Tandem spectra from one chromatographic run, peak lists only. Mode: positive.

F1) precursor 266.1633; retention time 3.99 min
84.081;4 112.112;19 123.044;100 124.047;9 129.138;4 137.059;3 165.055;8 222.113;19 223.116;3

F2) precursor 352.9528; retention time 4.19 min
89.039;2 117.033;9 135.044;20 145.028;22 163.039;100 164.042;9 177.054;3

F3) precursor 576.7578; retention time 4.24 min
84.081;3 86.097;3 117.033;7 129.102;31 130.104;3 135.044;6 145.029;7 163.039;100 164.042;10 177.064;4 182.088;3 186.119;3 197.167;3 200.138;16 201.147;4 224.172;4 241.158;3 245.183;8 268.206;3 270.177;3 271.181;3 295.210;6 296.213;4 313.223;7 314.230;5 334.178;3 444.318;18 445.324;3

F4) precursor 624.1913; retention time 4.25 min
124.039;4 145.028;7 163.038;3 177.054;33 178.058;4 289.941;2 321.097;3 331.954;3 393.970;4 413.977;3 415.971;2 455.987;4 475.992;4 477.989;7 540.005;15 558.015;5 622.028;100

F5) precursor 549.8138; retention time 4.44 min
84.081;29 95.088;32 110.071;60 120.083;28 123.082;24 129.103;65 136.076;23 141.101;20 145.064;19 157.127;18 161.056;19 163.073;46 168.069;21 173.127;100 183.112;23 199.110;31 200.106;18 207.140;33 222.112;19 226.154;26 237.131;24 240.139;21 273.139;20 337.184;19 405.171;19 454.263;21 464.254;19 530.286;21

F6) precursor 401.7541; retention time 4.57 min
84.081;23 86.098;58 110.071;55 113.070;45 113.105;21 119.049;30 120.078;37 128.112;22 129.102;97 130.108;22 136.077;90 137.084;21 143.116;19 147.079;18 156.077;69 159.112;17 173.129;100 182.087;16 185.160;21 186.125;31 187.105;20 197.165;23 199.180;27 201.122;37 203.134;21 207.067;21 214.118;19 269.157;22

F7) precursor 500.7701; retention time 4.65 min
86.097;14 101.073;8 116.074;6 120.080;12 129.102;23 130.065;17 132.080;15 144.080;7 157.134;26 158.093;7 159.091;100 160.094;15 170.060;31 172.073;6 175.119;19 198.089;8 199.088;7 219.148;9 227.082;10 229.093;10 243.146;6 244.110;9 247.144;13 300.166;11 314.181;6 357.155;8 400.196;14 400.696;8

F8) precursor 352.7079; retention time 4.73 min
91.056;13 93.068;4 98.094;4 110.072;5 112.087;7 115.084;5 118.067;4 119.049;10 120.049;4 132.102;4 136.075;100 137.079;9 159.092;8 163.035;6 167.120;4 183.149;9 185.103;18 193.096;21 194.131;5 195.113;6 209.140;6 225.173;11 237.136;10 254.161;13 271.173;5 272.173;9 273.180;4 326.209;4

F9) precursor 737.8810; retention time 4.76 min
86.099;6 120.082;21 129.101;9 133.061;11 171.114;6 186.125;11 199.105;8 200.105;4 201.118;5 213.087;18 217.132;14 230.113;100 231.117;16 245.126;8 268.129;9 286.135;4 328.228;4 329.180;6 346.173;5 368.192;4 415.191;5 457.274;4 571.312;4 585.344;4 664.344;4 684.397;7 729.861;6 737.880;40

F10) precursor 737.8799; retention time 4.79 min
110.073;12 120.080;15 129.101;24 160.099;14 161.096;10 171.071;11 189.088;11 199.067;11 213.086;25 215.142;11 217.130;20 220.105;10 230.113;100 231.114;28 245.131;11 249.161;12 268.128;12 299.201;11 331.124;13 415.184;13 457.242;11 491.306;10 561.295;12 566.777;10 568.314;13 623.834;10 671.361;13 737.881;44

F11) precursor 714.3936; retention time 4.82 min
102.055;12 126.055;17 129.101;69 136.077;17 169.134;100 170.135;11 171.077;25 189.087;37 197.129;39 199.071;20 217.081;16 226.155;45 254.150;12 283.142;12 296.121;15 297.133;20 310.208;12 314.130;12 367.199;12 375.255;12 422.274;13 425.240;16 510.273;10 519.282;12 651.377;12 709.620;13 709.903;14 714.394;22

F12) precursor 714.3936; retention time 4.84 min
101.105;39 105.067;28 115.089;26 126.053;31 129.101;91 136.075;42 137.080;27 147.045;29 169.133;100 173.129;26 189.086;44 195.080;26 197.125;73 199.110;31 200.144;25 226.154;89 227.158;26 241.087;33 278.118;46 283.140;28 294.178;40 296.116;26 325.222;44 353.209;37 391.233;93 425.235;30 425.729;27 634.415;36

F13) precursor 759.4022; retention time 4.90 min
120.080;16 129.102;65 130.049;21 136.072;17 147.076;45 183.149;18 199.106;18 201.120;19 211.147;17 222.132;19 226.116;18 227.102;41 228.134;16 246.143;25 326.171;21 340.183;21 341.152;16 357.182;18 522.253;21 556.310;23 568.300;24 581.315;17 636.822;20 683.328;30 686.867;29 701.836;16 757.417;22 759.402;100

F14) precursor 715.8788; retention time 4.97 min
86.098;23 144.077;11 157.133;100 158.137;11 172.072;41 183.149;17 184.072;13 185.129;49 204.101;12 211.141;12 215.114;12 226.081;16 228.134;11 243.109;36 299.171;17 300.128;11 300.165;14 311.171;12 313.149;23 314.146;22 354.140;10 356.193;29 357.198;9 427.229;11 530.297;9 677.370;21 707.868;10 715.879;16

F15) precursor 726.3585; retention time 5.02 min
129.101;91 130.048;38 147.075;53 185.163;78 187.107;26 213.157;31 246.142;20 276.169;27 320.192;25 325.677;23 326.170;30 334.188;41 358.170;20 376.733;47 377.235;19 448.243;45 448.745;21 491.256;27 502.294;32 553.292;19 570.319;100 571.319;33 572.320;21 590.321;24 649.362;31 667.368;18 683.329;41 684.331;18

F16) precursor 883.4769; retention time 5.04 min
129.100;3 147.111;4 187.069;12 200.137;3 228.132;3 244.092;3 256.089;3 260.194;5 271.056;5 283.100;5 284.086;2 301.111;14 302.110;3 369.169;3 373.277;3 397.166;8 466.186;2 483.214;2 487.318;4 493.198;3 511.208;20 512.211;5 596.295;2 624.291;17 625.294;7 866.458;2 867.462;2 883.477;100

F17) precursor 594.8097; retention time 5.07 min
86.095;19 102.054;22 112.086;20 120.079;55 129.100;40 177.053;21 183.151;21 187.142;20 209.092;32 226.115;29 243.140;28 254.115;18 255.107;27 262.152;19 351.084;34 376.194;31 425.212;35 450.260;40 450.760;20 469.249;21 486.253;100 486.755;42 487.255;19 504.283;23 539.255;70 540.259;19 590.302;22 594.807;66

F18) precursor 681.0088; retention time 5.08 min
120.079;45 129.101;100 130.049;21 136.075;20 147.076;55 177.054;47 183.147;38 185.163;41 187.106;23 207.063;32 215.135;26 226.116;26 243.138;21 276.171;29 326.172;20 334.190;29 376.732;27 456.278;26 486.255;24 502.296;25 570.321;48 571.323;30 594.559;33 594.808;33 595.057;60 595.314;21 622.023;32 678.855;22

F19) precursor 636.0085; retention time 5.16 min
84.084;31 120.080;25 129.102;100 130.049;32 136.074;21 157.101;26 165.109;22 185.171;45 186.123;21 195.110;22 197.094;22 200.100;26 200.139;33 201.122;40 207.119;28 210.127;21 211.143;24 212.144;30 276.171;28 326.166;34 327.172;21 356.230;24 365.183;22 439.243;21 456.265;27 487.248;27 570.321;26 595.650;24

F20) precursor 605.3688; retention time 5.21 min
87.101;9 103.040;9 115.084;11 127.038;12 129.102;46 136.075;15 145.050;9 157.099;25 173.087;9 183.112;12 183.150;62 184.150;9 195.077;9 199.179;12 200.138;9 211.145;35 212.144;12 227.113;15 227.174;12 303.049;100 308.160;9 324.226;12 325.188;14 368.191;9 470.304;14 470.808;14 503.291;18 510.296;13

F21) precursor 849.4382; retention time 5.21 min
136.077;14 187.144;34 197.129;16 201.091;20 201.123;22 215.139;62 216.142;14 217.076;20 231.098;16 241.083;19 243.135;100 259.093;37 272.161;17 279.134;46 280.142;15 318.107;26 370.125;21 372.177;29 401.198;18 456.244;22 501.218;32 514.236;17 532.239;17 603.317;18 613.299;18 614.297;18 631.310;16 849.436;32

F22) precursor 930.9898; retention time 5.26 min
120.082;7 186.125;8 199.107;8 212.102;18 217.134;12 219.132;11 245.129;11 281.120;6 299.135;21 300.122;7 346.169;9 370.211;6 380.194;7 398.203;9 485.240;6 616.328;32 617.336;12 772.893;6 808.422;8 813.424;7 821.920;11 822.422;11 822.926;6 866.440;6 928.479;12 928.988;9 929.468;7 930.987;100

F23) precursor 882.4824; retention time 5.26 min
129.103;9 169.133;5 183.150;8 186.123;9 197.126;5 201.126;5 211.144;10 287.171;6 300.118;17 371.156;14 416.215;5 425.237;5 454.192;12 456.246;6 472.204;8 484.241;9 557.284;7 567.269;12 585.290;18 762.400;8 762.901;5 819.441;7 828.917;7 829.419;9 864.468;5 876.457;8 877.464;7 882.481;100

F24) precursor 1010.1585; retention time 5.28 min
110.070;100 120.081;23 130.063;29 132.079;10 138.065;18 159.090;45 170.057;10 175.106;16 181.107;49 209.102;61 233.127;11 235.141;12 306.119;21 318.142;14 324.127;52 325.133;10 421.180;12 956.385;9 959.140;10 959.385;13 959.642;10 960.123;13 991.651;9 991.899;9 1005.660;10 1005.901;10 1006.156;12 1010.158;74

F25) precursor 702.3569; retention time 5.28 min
86.098;13 120.080;14 129.101;42 130.049;14 147.075;32 148.081;12 183.148;46 185.054;16 187.141;12 195.039;13 200.137;18 211.143;22 229.119;16 230.075;71 245.186;16 246.141;13 261.119;12 276.170;13 299.133;15 326.167;100 327.126;32 327.173;12 344.159;19 491.251;16 502.296;15 555.232;15 587.823;45 588.324;31

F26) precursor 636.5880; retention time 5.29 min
98.058;5 110.071;7 129.101;17 130.102;6 136.074;10 169.133;14 175.117;16 183.146;6 185.094;6 186.124;11 187.068;5 187.106;7 197.127;11 203.064;9 254.156;7 274.101;8 282.104;5 300.119;17 323.086;7 343.162;6 388.211;5 396.226;100 396.727;44 397.226;12 425.235;11 454.189;12 472.199;8 585.286;6

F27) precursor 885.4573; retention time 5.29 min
86.094;34 110.071;43 129.101;69 136.074;26 147.065;40 159.092;34 163.051;26 169.132;53 185.092;24 186.125;50 197.125;38 244.087;36 271.060;26 287.169;35 300.115;27 371.151;45 394.309;39 425.230;30 453.168;87 472.225;26 765.085;34 804.966;25 819.421;25 828.912;26 864.460;37 866.472;24 882.479;100 883.474;99

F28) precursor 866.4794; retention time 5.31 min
87.054;1 95.060;1 110.067;1 120.077;1 128.089;1 129.102;3 138.053;2 155.140;1 183.146;1 186.083;1 217.087;1 249.097;1 416.731;1 438.246;1 486.242;1 486.766;1 571.125;1 653.265;1 692.854;1 850.490;1 855.418;2 855.925;2 856.402;1 856.442;1 863.934;8 864.443;6 864.947;3 866.479;100

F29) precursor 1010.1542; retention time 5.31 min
110.070;100 120.081;24 121.041;13 132.077;10 159.089;37 175.106;15 181.107;36 183.148;14 204.084;12 209.099;47 221.105;11 233.123;26 235.115;16 249.094;11 261.121;19 306.113;16 318.144;11 324.127;38 325.130;11 421.190;11 951.120;10 952.948;10 959.620;12 966.632;12 967.123;10 1000.888;13 1005.407;14 1010.151;77

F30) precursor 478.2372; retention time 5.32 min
110.069;23 120.080;52 129.101;100 130.048;27 130.106;20 136.072;28 157.133;33 159.086;19 173.123;20 183.111;22 183.145;42 185.127;46 186.124;22 195.113;24 201.123;20 205.095;36 207.108;18 208.110;22 217.137;18 222.120;19 240.136;20 252.133;21 253.091;23 263.136;23 284.123;25 326.169;46 340.160;22 342.164;24

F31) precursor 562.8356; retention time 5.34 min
86.096;14 129.101;20 132.101;12 183.146;14 185.163;100 186.168;13 187.106;45 198.124;10 208.105;19 209.091;19 213.158;31 215.099;15 226.117;33 231.167;16 243.145;36 325.185;17 326.169;38 327.199;13 340.160;19 357.186;25 425.237;10 439.234;10 440.209;17 441.216;12 447.755;15 455.294;9 552.318;10 556.331;12

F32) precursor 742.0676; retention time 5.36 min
129.101;12 157.097;10 169.133;9 183.149;12 185.094;6 186.124;7 197.127;11 203.066;6 211.142;8 254.160;8 274.102;5 282.106;6 298.174;4 300.119;15 371.155;9 375.150;5 385.251;5 425.238;14 426.243;4 454.190;8 455.259;4 472.203;9 472.286;100 473.288;27 585.283;4 704.035;6 704.369;9 742.063;19

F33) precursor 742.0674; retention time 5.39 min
86.098;17 113.073;11 129.103;13 136.074;10 157.095;9 183.148;12 185.095;9 197.128;9 211.148;18 212.146;15 215.138;9 233.149;14 237.134;12 244.129;12 254.163;9 300.121;14 371.154;14 416.349;9 454.186;18 472.198;11 472.287;100 473.292;25 585.286;9 654.360;9 704.042;11 704.405;9 740.446;12 742.064;18

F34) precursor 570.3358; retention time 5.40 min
86.097;24 129.101;62 132.101;22 183.149;38 185.164;100 187.107;85 211.143;25 213.158;31 215.103;34 231.170;33 240.134;19 244.093;20 258.143;12 325.186;12 326.170;69 327.171;27 341.199;16 355.161;27 357.213;14 372.188;31 383.744;17 425.235;14 452.284;14 455.255;41 455.753;21 470.294;21 499.247;19 556.336;13

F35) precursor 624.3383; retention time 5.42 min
120.080;5 129.103;4 166.086;9 183.146;3 185.164;4 187.106;2 253.118;6 254.119;2 289.943;2 326.171;5 331.953;3 351.960;3 393.969;5 413.975;3 415.973;2 455.983;5 475.992;5 477.990;7 540.004;17 541.005;4 558.014;5 570.325;3 622.028;100

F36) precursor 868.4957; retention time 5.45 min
110.068;1 120.079;1 660.321;1 866.480;1 868.495;100

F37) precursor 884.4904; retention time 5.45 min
85.028;3 109.100;3 116.105;4 126.127;3 129.053;7 147.062;4 166.155;2 239.176;2 253.192;5 271.203;2 380.330;10 398.337;15 416.347;7 544.390;2 562.398;2 706.450;2 724.453;6 852.502;4 870.510;40 871.512;2 882.473;100 884.487;84

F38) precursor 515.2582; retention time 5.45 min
86.094;14 87.054;10 98.030;9 109.027;14 110.071;20 120.079;27 129.100;22 136.074;28 143.117;10 146.065;12 147.113;10 163.037;11 184.114;10 189.128;10 193.102;22 195.001;10 195.074;13 197.128;10 216.131;12 226.117;14 239.098;12 270.179;11 321.030;13 350.102;13 380.327;10 398.337;100 399.340;39 441.718;15

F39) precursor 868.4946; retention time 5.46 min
110.071;1 866.477;36 868.494;100

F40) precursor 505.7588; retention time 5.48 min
110.070;38 111.076;10 113.070;7 120.080;25 129.099;23 136.075;100 137.078;20 159.091;8 187.080;7 193.094;65 226.115;7 235.107;8 237.131;12 253.089;16 254.156;21 255.146;9 256.158;7 263.136;39 264.139;7 272.172;11 273.176;10 341.143;7 350.208;10 368.115;8 398.331;9 438.308;7 459.760;7 474.178;7

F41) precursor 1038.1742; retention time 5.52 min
110.072;26 120.080;12 129.101;7 130.067;14 132.082;10 155.080;13 159.090;36 166.061;8 175.108;15 176.080;13 183.151;11 184.154;7 204.078;7 221.103;71 222.107;8 249.098;100 250.103;28 261.123;7 320.134;26 321.142;7 435.161;64 436.163;14 445.203;7 1008.669;7 1019.161;8 1033.679;9 1034.161;8 1038.174;34

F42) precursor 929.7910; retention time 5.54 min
86.097;16 129.102;67 136.075;19 155.081;16 159.082;17 171.114;13 173.128;47 200.141;21 201.123;64 229.156;100 230.152;21 286.176;24 296.198;32 330.134;15 341.179;16 371.229;13 427.240;14 472.257;19 600.353;31 671.383;18 742.422;15 743.431;19 744.378;13 871.467;23 872.468;14 923.439;13 924.121;24 929.788;64

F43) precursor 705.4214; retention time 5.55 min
110.070;11 120.081;20 129.102;47 137.082;12 139.085;11 145.051;13 159.096;11 166.064;11 173.126;34 174.057;13 185.170;52 187.108;100 188.104;11 213.158;29 229.115;17 287.098;12 300.190;20 312.121;11 326.172;11 342.181;12 412.290;17 457.217;11 519.849;11 543.301;11 568.259;12 648.292;12 693.345;14 703.379;19

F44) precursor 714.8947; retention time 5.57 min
86.097;6 129.102;8 169.133;10 183.148;8 185.095;5 186.123;7 187.107;4 197.127;9 203.066;9 211.146;6 237.134;4 274.103;7 300.118;15 343.161;6 371.155;8 378.709;5 387.226;6 425.239;11 454.191;10 472.202;10 509.313;5 544.323;4 552.830;100 553.331;61 553.831;20 567.275;5 585.287;7 644.324;7

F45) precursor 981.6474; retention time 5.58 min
86.094;19 110.072;81 120.079;61 130.063;45 136.074;19 136.092;35 138.063;21 155.083;21 158.090;19 159.091;73 175.110;25 181.108;39 209.103;100 210.102;27 233.127;46 261.121;38 284.104;21 306.126;34 318.150;53 324.128;79 435.226;21 865.346;19 868.847;19 889.590;19 896.349;21 930.611;19 931.112;21 981.638;60

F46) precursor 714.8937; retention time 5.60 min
86.096;9 129.101;16 169.133;14 183.149;11 186.123;8 187.105;8 197.127;22 199.105;10 203.064;12 211.143;11 237.134;10 254.159;10 274.102;9 282.111;10 300.115;26 371.154;14 378.709;10 387.218;20 425.239;14 454.192;12 472.201;10 543.272;9 552.827;100 553.329;82 553.831;27 554.329;11 644.326;12 714.895;9

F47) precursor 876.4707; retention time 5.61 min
84.082;24 86.097;29 96.082;24 117.055;26 129.100;25 130.064;29 136.075;43 141.102;32 167.095;23 169.057;36 175.069;23 175.117;23 233.160;26 249.115;24 261.124;27 268.125;24 314.154;23 329.151;27 344.162;23 525.106;29 553.329;28 582.362;31 635.238;25 730.360;26 746.394;25 842.540;23 874.451;24 876.471;100

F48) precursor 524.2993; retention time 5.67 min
84.085;3 85.033;4 86.032;3 91.059;3 97.027;3 98.100;6 110.070;3 111.044;4 119.052;3 120.082;4 121.085;4 125.024;3 127.042;4 129.054;9 129.102;4 130.117;4 136.074;7 145.050;3 177.168;3 189.086;3 195.114;3 363.250;3 383.326;4 390.226;3 398.345;100 399.348;39 400.352;4 497.951;3

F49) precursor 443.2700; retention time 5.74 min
85.029;4 129.054;3 398.342;100 399.345;30 400.348;5

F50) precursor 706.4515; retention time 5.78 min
706.451;100

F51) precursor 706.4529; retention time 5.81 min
706.452;100

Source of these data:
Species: Solanum tuberosum
Instrument: maXis Impact
Preparation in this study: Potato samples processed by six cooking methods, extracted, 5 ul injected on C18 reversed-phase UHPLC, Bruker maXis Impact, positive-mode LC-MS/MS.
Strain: Atlantic
Flesh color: White
Treatment: Microwaved
Method: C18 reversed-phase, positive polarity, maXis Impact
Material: potato tuber
Title: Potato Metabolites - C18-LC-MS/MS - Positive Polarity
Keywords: Potato metabolites
